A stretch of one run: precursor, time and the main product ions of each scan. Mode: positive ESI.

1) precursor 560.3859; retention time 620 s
mz|Intensity
184.043|12
258.152|7
321.237|8
377.335|9
388.368|7
427.400|7
443.339|12
455.176|7
461.303|72
475.255|7
479.416|12
496.750|7
497.443|20
501.583|7
515.274|51
525.314|7
542.357|100
543.277|43

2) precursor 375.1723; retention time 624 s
mz|Intensity
263.047|50
319.110|100
375.172|51

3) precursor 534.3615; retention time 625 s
mz|Intensity
92.921|2
133.953|2
162.054|1
176.840|2
303.017|1
375.172|10
376.176|43
377.179|56
431.233|4
432.238|45
433.241|100
461.217|2
473.460|2
488.300|10
489.304|66
534.362|23

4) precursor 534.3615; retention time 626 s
mz|Intensity
431.235|2
432.283|10
433.247|20
433.868|1
487.467|2
488.404|29
489.323|100
489.953|7

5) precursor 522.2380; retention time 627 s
mz|Intensity
281.161|1
337.167|7
392.479|1
446.684|1
448.454|6
449.169|100
459.288|4
466.233|16
477.112|3
503.184|6
504.317|15
505.228|59
506.143|2
507.425|2
513.513|1

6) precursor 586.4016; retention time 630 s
mz|Intensity
211.251|4
381.383|4
399.213|7
431.213|11
465.414|4
471.363|4
481.283|7
487.331|100
499.210|4
505.419|9
523.417|27
526.450|5
527.480|6
541.369|20
545.107|12
550.384|4
568.380|63
569.511|19

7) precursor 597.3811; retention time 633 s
mz|Intensity
356.190|14
412.279|31
467.491|22
492.763|21
494.118|16
509.447|14
534.488|23
538.104|13
539.030|17
540.421|19
541.354|75
549.184|17
552.442|69
554.555|13
567.088|29
579.246|100
580.126|53
581.402|13

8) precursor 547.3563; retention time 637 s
mz|Intensity
207.882|2
242.145|2
340.230|3
362.316|13
405.337|6
432.125|2
484.311|4
487.257|17
488.362|10
489.366|6
501.356|7
502.271|100
503.213|3
511.282|3
528.782|8
529.401|20
530.396|2
531.240|2

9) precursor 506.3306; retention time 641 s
mz|Intensity
141.957|2
145.810|1
206.802|1
353.187|6
375.168|4
376.176|23
377.179|32
407.168|1
432.237|15
433.241|60
461.221|100
473.946|2
489.303|37

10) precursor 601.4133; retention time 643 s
mz|Intensity
411.403|14
415.195|11
487.408|15
488.318|21
502.257|18
509.274|35
520.373|12
535.898|13
538.331|25
541.152|25
542.271|26
543.298|42
545.113|43
556.393|29
566.228|14
583.373|100
584.464|52
591.829|12

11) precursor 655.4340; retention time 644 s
mz|Intensity
159.050|3
161.190|3
171.073|3
341.353|5
371.361|7
461.423|17
470.515|11
475.380|4
545.344|100
579.410|3
582.917|4
597.430|35
599.249|26
600.312|7
610.364|6
619.813|4
637.472|16
638.363|4

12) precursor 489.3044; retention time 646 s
mz|Intensity
109.112|1
116.914|2
153.070|1
264.049|3
265.050|3
319.109|6
320.113|24
321.116|19
375.173|9
376.176|61
377.179|100
380.735|2
431.222|2
432.236|3
433.241|8
465.837|2
485.773|1
485.843|2

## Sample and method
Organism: Mus musculus
MS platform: LTQ Orbitrap Velos Pro
Sample: method: lipidomics LC-MS/MS positive mode, LTQ Orbitrap Velos Pro; time: 1 days; material: lung
Title: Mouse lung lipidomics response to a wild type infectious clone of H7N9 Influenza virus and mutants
